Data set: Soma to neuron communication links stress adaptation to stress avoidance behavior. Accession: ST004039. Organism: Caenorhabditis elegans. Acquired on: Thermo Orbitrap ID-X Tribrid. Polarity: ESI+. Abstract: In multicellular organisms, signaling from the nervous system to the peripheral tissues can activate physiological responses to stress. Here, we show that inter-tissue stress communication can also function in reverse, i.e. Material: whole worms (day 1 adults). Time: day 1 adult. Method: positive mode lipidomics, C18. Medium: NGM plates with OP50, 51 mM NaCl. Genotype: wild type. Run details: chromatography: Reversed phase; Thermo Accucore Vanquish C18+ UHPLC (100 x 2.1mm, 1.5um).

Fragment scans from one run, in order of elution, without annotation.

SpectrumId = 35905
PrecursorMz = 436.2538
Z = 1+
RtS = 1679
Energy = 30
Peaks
97.057 / 0.92
97.065 / 1.00
99.044 / 0.86
200.148 / 0.76
208.195 / 0.77
393.069 / 0.87
422.834 / 0.81

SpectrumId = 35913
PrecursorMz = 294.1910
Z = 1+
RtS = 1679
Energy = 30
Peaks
59.198 / 0.79
73.983 / 1.00
78.550 / 0.81
111.593 / 0.94
249.855 / 0.85

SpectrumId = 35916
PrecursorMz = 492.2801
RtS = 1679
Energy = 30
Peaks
59.060 / 1.00
73.964 / 0.47
74.096 / 0.76
88.111 / 0.96
111.080 / 0.49
130.089 / 0.51
215.044 / 0.48
321.194 / 0.49
458.313 / 0.47

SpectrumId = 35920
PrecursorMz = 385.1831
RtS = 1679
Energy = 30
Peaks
97.064 / 0.92
123.042 / 1.00
173.136 / 0.47
294.033 / 0.50
319.823 / 0.56
335.865 / 0.55

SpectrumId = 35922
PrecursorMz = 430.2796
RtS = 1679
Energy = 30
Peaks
58.356 / 0.37
88.112 / 1.00
172.300 / 0.33
249.503 / 0.43
273.433 / 0.37

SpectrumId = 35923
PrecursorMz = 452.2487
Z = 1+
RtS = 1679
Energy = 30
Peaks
274.314 / 0.81
344.222 / 0.86
369.992 / 0.85
423.285 / 0.70
448.266 / 1.00

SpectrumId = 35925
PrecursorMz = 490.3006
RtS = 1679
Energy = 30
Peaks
54.627 / 0.28
88.112 / 1.00
97.065 / 0.39
109.064 / 0.32
210.534 / 0.33

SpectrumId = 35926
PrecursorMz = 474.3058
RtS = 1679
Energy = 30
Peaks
59.060 / 0.78
76.914 / 0.60
88.112 / 1.00
99.044 / 0.66

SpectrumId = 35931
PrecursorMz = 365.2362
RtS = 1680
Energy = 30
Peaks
59.060 / 0.99
60.886 / 0.88
104.993 / 1.00
119.082 / 0.83
142.996 / 0.87
144.864 / 0.85
339.831 / 0.91

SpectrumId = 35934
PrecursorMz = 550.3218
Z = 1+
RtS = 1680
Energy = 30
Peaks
80.765 / 1.00
104.088 / 0.96
129.993 / 0.96
131.104 / 0.92
168.294 / 0.85

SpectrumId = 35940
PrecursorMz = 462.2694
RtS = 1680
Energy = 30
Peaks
88.112 / 1.00
97.065 / 0.42
102.127 / 0.44
123.080 / 0.33
161.073 / 0.38
416.388 / 0.39

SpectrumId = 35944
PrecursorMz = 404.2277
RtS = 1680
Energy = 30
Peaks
74.096 / 0.31
88.112 / 1.00
99.044 / 0.68
115.076 / 0.39
123.080 / 0.41
308.897 / 0.27
333.720 / 0.29

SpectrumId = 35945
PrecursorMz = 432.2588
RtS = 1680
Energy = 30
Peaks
54.000 / 0.21
64.082 / 0.22
88.112 / 1.00
205.939 / 0.21
429.263 / 0.23

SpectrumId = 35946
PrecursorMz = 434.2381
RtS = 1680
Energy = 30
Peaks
74.096 / 0.49
88.112 / 1.00
97.064 / 0.49
123.080 / 0.35
326.697 / 0.31

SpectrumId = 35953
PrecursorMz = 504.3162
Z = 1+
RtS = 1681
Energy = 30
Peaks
56.021 / 0.29
64.992 / 0.32
88.112 / 1.00
121.101 / 0.35
123.080 / 0.34
286.927 / 0.33
303.245 / 0.30

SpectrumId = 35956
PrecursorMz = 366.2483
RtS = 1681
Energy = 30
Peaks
74.134 / 0.83
84.425 / 1.00

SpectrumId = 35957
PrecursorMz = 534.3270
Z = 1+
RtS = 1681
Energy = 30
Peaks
88.112 / 1.00
92.280 / 0.75
99.044 / 0.71
111.724 / 0.69
149.421 / 0.69
230.428 / 0.63
236.416 / 0.71
295.040 / 0.80

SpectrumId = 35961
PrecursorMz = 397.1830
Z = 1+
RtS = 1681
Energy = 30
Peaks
71.950 / 0.85
100.896 / 1.00
155.916 / 0.75
189.966 / 0.88
207.233 / 0.84

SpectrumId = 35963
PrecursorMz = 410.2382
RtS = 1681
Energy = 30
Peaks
63.036 / 0.75
65.906 / 0.77
277.218 / 0.78
350.938 / 1.00
371.734 / 0.80

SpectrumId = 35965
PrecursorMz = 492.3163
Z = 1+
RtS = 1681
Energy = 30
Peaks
69.037 / 0.88
88.112 / 1.00
99.044 / 0.78
232.148 / 0.80
268.915 / 0.78
331.153 / 0.84

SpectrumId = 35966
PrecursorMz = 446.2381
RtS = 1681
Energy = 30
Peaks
59.247 / 0.57
84.172 / 0.47
88.112 / 1.00
98.797 / 0.43
101.341 / 0.45
102.128 / 0.59
249.327 / 0.45

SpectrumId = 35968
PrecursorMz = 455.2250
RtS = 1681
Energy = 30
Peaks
56.717 / 0.66
59.060 / 1.00
121.485 / 0.77
141.683 / 0.84
158.355 / 0.62
159.499 / 0.69
195.974 / 0.72
440.088 / 0.65
441.620 / 0.70

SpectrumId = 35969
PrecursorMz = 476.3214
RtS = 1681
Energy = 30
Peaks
97.065 / 0.98
111.044 / 0.98
146.817 / 1.00
198.201 / 0.90
308.106 / 0.91

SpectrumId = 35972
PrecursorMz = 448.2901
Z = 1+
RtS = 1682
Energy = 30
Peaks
53.137 / 0.18
66.130 / 0.20
66.250 / 0.21
88.112 / 1.00
99.044 / 0.29
110.283 / 0.19
138.781 / 0.17
255.003 / 0.20

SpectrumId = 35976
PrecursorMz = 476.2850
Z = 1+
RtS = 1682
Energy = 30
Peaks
57.527 / 0.56
60.649 / 0.67
62.148 / 0.64
67.965 / 0.64
88.112 / 1.00
96.761 / 0.64
107.194 / 0.71
120.586 / 0.62
144.445 / 0.64
145.232 / 0.59
169.387 / 0.65
244.563 / 0.66

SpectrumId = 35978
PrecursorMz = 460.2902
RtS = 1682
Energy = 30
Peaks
54.014 / 0.56
81.044 / 0.59
84.012 / 0.63
88.112 / 1.00
119.086 / 0.71
270.856 / 0.52
407.764 / 0.60

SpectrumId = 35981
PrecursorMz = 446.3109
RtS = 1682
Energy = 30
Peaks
59.060 / 0.33
63.919 / 0.29
88.112 / 1.00
102.128 / 0.46
389.295 / 0.28

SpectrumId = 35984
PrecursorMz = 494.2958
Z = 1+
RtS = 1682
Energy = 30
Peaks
59.060 / 0.76
92.030 / 0.57
97.065 / 0.64
99.044 / 1.00

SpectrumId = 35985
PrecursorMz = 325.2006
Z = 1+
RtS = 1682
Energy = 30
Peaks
54.536 / 0.93
69.135 / 0.89
83.101 / 0.82
174.456 / 1.00

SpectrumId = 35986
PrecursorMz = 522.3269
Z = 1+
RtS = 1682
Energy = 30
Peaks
95.085 / 0.89
97.065 / 0.97
113.060 / 1.00
275.260 / 0.94
470.171 / 0.90

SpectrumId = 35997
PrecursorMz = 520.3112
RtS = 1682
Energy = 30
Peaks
88.112 / 1.00
97.065 / 0.81
99.043 / 0.67
100.046 / 0.57
122.039 / 0.60
241.823 / 0.56
245.910 / 0.60
382.851 / 0.61

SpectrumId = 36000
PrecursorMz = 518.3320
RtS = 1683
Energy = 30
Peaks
107.282 / 0.92
123.080 / 0.94
147.271 / 0.99
279.104 / 0.91
487.010 / 1.00

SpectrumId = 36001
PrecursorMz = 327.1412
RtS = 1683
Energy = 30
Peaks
64.874 / 0.84
71.261 / 0.96
137.456 / 0.94
143.684 / 0.92
157.516 / 0.80
162.146 / 0.96
178.089 / 0.83
203.717 / 0.91
306.793 / 1.00

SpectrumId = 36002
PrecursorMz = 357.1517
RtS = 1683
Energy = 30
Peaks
204.606 / 0.99
221.787 / 0.93
347.575 / 1.00

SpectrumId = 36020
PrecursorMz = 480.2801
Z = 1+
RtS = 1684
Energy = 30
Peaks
78.256 / 0.98
91.279 / 1.00
113.371 / 0.97
407.485 / 0.93

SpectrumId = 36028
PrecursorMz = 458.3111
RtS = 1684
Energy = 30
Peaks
88.112 / 1.00
118.009 / 0.79
125.061 / 0.68
180.068 / 0.67

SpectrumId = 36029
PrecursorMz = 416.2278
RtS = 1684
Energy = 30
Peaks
59.060 / 0.66
88.112 / 1.00
97.065 / 0.54
101.060 / 0.44
102.127 / 0.42
292.337 / 0.42

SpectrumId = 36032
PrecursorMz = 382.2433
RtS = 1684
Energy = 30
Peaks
86.393 / 0.92
137.018 / 1.00
169.086 / 0.91
207.540 / 0.93
357.505 / 0.98

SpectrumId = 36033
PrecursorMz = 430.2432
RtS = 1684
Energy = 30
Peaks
74.629 / 0.37
88.112 / 1.00
163.513 / 0.33

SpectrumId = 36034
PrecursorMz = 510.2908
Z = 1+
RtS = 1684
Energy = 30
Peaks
60.955 / 0.83
73.921 / 1.00
97.167 / 0.87
121.302 / 0.85
160.474 / 0.94
382.836 / 1.00

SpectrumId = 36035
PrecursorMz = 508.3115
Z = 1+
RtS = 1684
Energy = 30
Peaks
68.321 / 0.82
88.112 / 1.00
97.188 / 0.78
143.514 / 0.88
149.256 / 0.90
382.529 / 0.88

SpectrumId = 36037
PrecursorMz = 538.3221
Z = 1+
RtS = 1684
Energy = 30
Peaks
77.162 / 1.00
210.258 / 0.88
231.897 / 0.90
279.966 / 0.95

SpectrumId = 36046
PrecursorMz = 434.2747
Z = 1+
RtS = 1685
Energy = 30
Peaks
59.060 / 0.65
88.112 / 1.00
123.081 / 0.65
312.879 / 0.50
342.927 / 0.47

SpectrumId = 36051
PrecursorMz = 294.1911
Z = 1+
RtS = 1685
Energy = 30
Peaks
55.828 / 1.00
56.596 / 0.79
59.171 / 0.77
64.112 / 0.75
78.750 / 0.78
123.776 / 0.82
154.462 / 0.94
291.867 / 0.83

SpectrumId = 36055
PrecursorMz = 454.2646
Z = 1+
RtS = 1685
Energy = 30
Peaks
86.710 / 0.88
88.112 / 0.90
114.342 / 0.85
133.766 / 0.86
139.565 / 0.83
435.566 / 1.00

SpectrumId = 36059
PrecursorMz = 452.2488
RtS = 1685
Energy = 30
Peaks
59.927 / 0.86
99.023 / 0.90
203.046 / 0.95
410.131 / 1.00

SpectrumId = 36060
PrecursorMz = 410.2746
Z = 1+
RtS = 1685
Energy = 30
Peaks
66.903 / 0.82
95.049 / 0.83
123.080 / 1.00
177.902 / 0.84
308.009 / 0.74

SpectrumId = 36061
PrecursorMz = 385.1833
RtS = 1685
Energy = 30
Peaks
97.065 / 0.86
301.984 / 0.90
347.020 / 1.00

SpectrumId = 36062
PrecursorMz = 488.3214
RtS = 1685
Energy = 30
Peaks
53.950 / 0.60
59.060 / 0.82
88.112 / 1.00
123.080 / 0.78
142.965 / 0.61
224.747 / 0.71

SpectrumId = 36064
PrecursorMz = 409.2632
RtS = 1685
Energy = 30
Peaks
60.014 / 0.95
72.980 / 0.83
101.873 / 0.87
114.921 / 0.82
171.030 / 0.94
244.188 / 0.87
347.774 / 1.00
375.913 / 0.94

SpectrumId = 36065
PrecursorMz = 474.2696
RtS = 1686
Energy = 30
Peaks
51.941 / 0.37
88.112 / 1.00
93.945 / 0.28
99.044 / 0.31
214.897 / 0.31
275.716 / 0.28

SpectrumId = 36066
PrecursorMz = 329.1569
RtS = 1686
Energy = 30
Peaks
70.375 / 0.74
75.290 / 0.81
89.116 / 0.79
123.467 / 0.79
329.157 / 1.00

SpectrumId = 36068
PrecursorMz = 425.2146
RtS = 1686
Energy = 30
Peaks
113.999 / 1.00
138.436 / 0.82
157.526 / 0.73
223.614 / 0.74
243.693 / 0.78
274.101 / 0.79
291.725 / 0.76

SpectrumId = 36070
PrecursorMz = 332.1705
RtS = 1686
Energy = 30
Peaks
80.279 / 0.64
88.112 / 1.00
95.626 / 0.56
95.654 / 0.61

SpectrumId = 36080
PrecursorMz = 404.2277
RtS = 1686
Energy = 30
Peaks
60.056 / 0.70
88.112 / 1.00
97.065 / 0.73
187.098 / 0.68
275.304 / 0.75
297.879 / 0.74

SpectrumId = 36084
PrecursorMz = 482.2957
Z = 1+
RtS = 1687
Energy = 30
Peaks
88.112 / 0.79
118.954 / 1.00
141.069 / 0.92
287.940 / 0.79

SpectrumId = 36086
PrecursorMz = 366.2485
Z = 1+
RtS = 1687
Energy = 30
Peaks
55.009 / 0.80
58.732 / 0.95
60.369 / 0.88
61.152 / 1.00
62.295 / 0.93
80.376 / 0.80
97.064 / 1.00
221.354 / 0.81
306.447 / 0.93

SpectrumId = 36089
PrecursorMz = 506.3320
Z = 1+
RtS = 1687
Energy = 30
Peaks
70.101 / 0.34
88.112 / 1.00
99.044 / 0.47
101.060 / 0.33
449.756 / 0.28

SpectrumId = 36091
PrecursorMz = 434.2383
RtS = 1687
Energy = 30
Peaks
59.060 / 0.40
74.096 / 0.36
88.112 / 1.00
99.044 / 0.49
123.081 / 0.48

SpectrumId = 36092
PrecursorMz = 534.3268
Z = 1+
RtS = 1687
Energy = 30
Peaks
67.065 / 0.68
87.918 / 0.74
88.112 / 0.83
97.064 / 1.00
329.964 / 0.92

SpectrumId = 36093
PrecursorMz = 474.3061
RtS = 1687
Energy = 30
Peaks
56.968 / 0.49
88.112 / 1.00
218.129 / 0.45
257.728 / 0.47

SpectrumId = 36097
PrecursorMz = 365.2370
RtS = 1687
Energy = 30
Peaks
128.550 / 0.85
179.508 / 1.00

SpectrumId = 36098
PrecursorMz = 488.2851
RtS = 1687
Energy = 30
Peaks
53.678 / 0.39
56.772 / 0.38
85.403 / 0.48
88.112 / 1.00
88.827 / 0.41
224.257 / 0.41

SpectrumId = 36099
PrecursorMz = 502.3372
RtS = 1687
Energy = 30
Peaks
88.112 / 1.00
102.128 / 0.35
131.928 / 0.33
286.184 / 0.40

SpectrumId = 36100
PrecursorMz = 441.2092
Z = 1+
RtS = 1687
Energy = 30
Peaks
64.812 / 0.90
64.978 / 0.85
138.104 / 1.00
139.597 / 0.81
149.522 / 0.89
153.767 / 0.98
314.824 / 0.85

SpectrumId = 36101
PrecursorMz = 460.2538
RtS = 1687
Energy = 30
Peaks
59.060 / 0.54
88.112 / 1.00
102.128 / 0.60
119.086 / 0.50
145.180 / 0.41
152.962 / 0.42
201.016 / 0.47
276.021 / 0.44

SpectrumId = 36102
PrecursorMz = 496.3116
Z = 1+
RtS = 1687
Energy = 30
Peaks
61.544 / 0.88
82.751 / 0.82
135.629 / 1.00
152.637 / 0.79
164.395 / 0.87

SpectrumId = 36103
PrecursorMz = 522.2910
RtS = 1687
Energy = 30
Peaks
60.890 / 0.64
68.799 / 0.54
99.044 / 1.00
128.571 / 0.67

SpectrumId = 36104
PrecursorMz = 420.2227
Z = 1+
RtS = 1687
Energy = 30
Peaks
60.955 / 0.75
99.044 / 1.00
113.060 / 0.88
390.719 / 0.98

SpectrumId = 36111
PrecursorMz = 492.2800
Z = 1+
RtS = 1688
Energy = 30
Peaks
74.096 / 0.73
88.112 / 1.00
194.188 / 0.56
394.221 / 0.56

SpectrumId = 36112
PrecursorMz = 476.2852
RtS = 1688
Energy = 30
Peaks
59.060 / 1.00
62.895 / 0.53
74.096 / 0.64
111.080 / 0.65
229.018 / 0.60

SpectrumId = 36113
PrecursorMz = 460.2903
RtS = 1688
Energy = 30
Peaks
54.974 / 0.47
74.096 / 0.57
88.112 / 1.00
99.025 / 0.42
187.080 / 0.42

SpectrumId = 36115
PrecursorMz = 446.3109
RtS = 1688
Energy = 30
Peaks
88.112 / 1.00
91.053 / 0.29
102.128 / 0.50
123.080 / 0.44
169.056 / 0.31
230.211 / 0.30
368.160 / 0.34

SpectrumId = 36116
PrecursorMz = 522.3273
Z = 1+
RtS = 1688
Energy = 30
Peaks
88.112 / 1.00
97.064 / 0.73
113.060 / 0.79
115.075 / 0.97
150.178 / 0.69
